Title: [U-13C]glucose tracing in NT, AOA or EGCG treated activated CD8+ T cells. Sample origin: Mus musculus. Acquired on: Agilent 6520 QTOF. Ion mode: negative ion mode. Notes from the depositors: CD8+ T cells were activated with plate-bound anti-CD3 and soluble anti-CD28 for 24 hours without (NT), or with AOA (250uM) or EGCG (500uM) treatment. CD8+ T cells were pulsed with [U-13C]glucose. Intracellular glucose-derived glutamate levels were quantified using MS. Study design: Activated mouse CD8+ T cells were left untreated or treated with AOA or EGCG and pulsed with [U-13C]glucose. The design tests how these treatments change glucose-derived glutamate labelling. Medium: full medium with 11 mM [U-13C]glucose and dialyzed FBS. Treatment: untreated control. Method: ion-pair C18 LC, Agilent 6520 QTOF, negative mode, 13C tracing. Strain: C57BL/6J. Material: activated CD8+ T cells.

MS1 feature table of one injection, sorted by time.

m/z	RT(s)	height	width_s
403.009	199	1.9e3	24
427.011	199	1.6e3	8
545.023	199	1.3e3	2
191.010	199	2.3e3	9
247.004	199	2.1e3	3
371.006	199	2.0e3	36
397.013	199	1.6e3	2
309.001	200	4.0e3	29
251.006	200	2.1e3	2
159.044	200	1.6e3	9
186.997	200	1.5e3	6
234.005	200	1.4e3	4
249.978	200	1.3e3	6
341.005	200	3.5e3	55
319.003	200	2.8e3	23
305.009	200	2.3e3	22
331.004	200	2.2e3	9
133.009	200	1.9e3	5
465.016	200	1.8e3	11
313.010	200	1.8e3	5
205.011	200	1.4e3	4
279.060	200	3.9e3	14
373.008	200	3.1e3	35
273.013	200	3.0e3	30
337.007	200	2.5e3	5
237.001	200	2.3e3	9
393.004	200	2.3e3	10
329.005	200	1.8e3	8
311.005	200	1.6e3	8
427.019	200	1.4e3	2
459.020	200	1.4e3	2
201.005	200	1.4e3	5
100.933	200	3.4e3	44
180.993	200	2.7e3	15
257.000	200	2.5e3	12
207.003	200	2.0e3	29
271.011	200	1.6e3	10
268.999	201	3.2e3	48
149.029	201	3.0e3	11
289.008	201	2.8e3	23
305.011	201	2.6e3	17
285.003	201	2.4e3	8
345.002	201	2.3e3	2
377.006	201	2.0e3	12
238.998	201	2.0e3	20
451.017	201	1.8e3	3
483.016	201	1.5e3	4
581.001	201	1.4e3	8
241.004	201	3.9e3	2
218.995	201	3.0e3	7
325.003	201	2.2e3	30
473.011	201	1.8e3	4
379.003	201	1.7e3	2
189.035	201	1.7e3	6
511.021	201	1.3e3	3
295.008	201	2.4e3	8
375.004	201	2.2e3	92
409.006	201	2.0e3	15
413.016	201	1.8e3	2
535.016	201	1.3e3	33
307.002	201	3.2e3	28
357.003	201	2.7e3	44
333.008	201	2.4e3	4
161.042	201	1.9e3	4
170.994	201	1.9e3	8
242.997	201	1.9e3	6
278.994	201	1.8e3	2
92.995	201	1.4e3	17
103.028	201	1.4e3	16
351.008	202	2.8e3	29
337.010	202	2.8e3	23
339.004	202	2.8e3	28
275.002	202	2.2e3	4
347.012	202	2.0e3	3
483.015	202	1.9e3	10
397.011	202	1.8e3	4
493.019	202	1.2e3	3
359.003	202	2.8e3	48
229.003	202	2.0e3	3
429.013	202	1.8e3	29
463.014	202	1.7e3	14
477.018	202	1.6e3	18
209.004	202	4.4e3	41
301.004	202	3.1e3	3
223.011	202	2.3e3	15
409.011	202	1.9e3	6
159.032	202	1.9e3	2
481.008	202	1.7e3	22
293.004	202	1.7e3	4
425.014	202	1.6e3	3
361.004	202	2.3e3	7
213.001	202	2.1e3	5
353.009	202	1.9e3	13
473.008	202	1.8e3	3
255.006	202	1.7e3	1
479.015	202	1.5e3	18
485.012	202	1.5e3	15
197.001	202	1.2e3	5
327.002	203	2.4e3	9
281.004	203	2.2e3	5
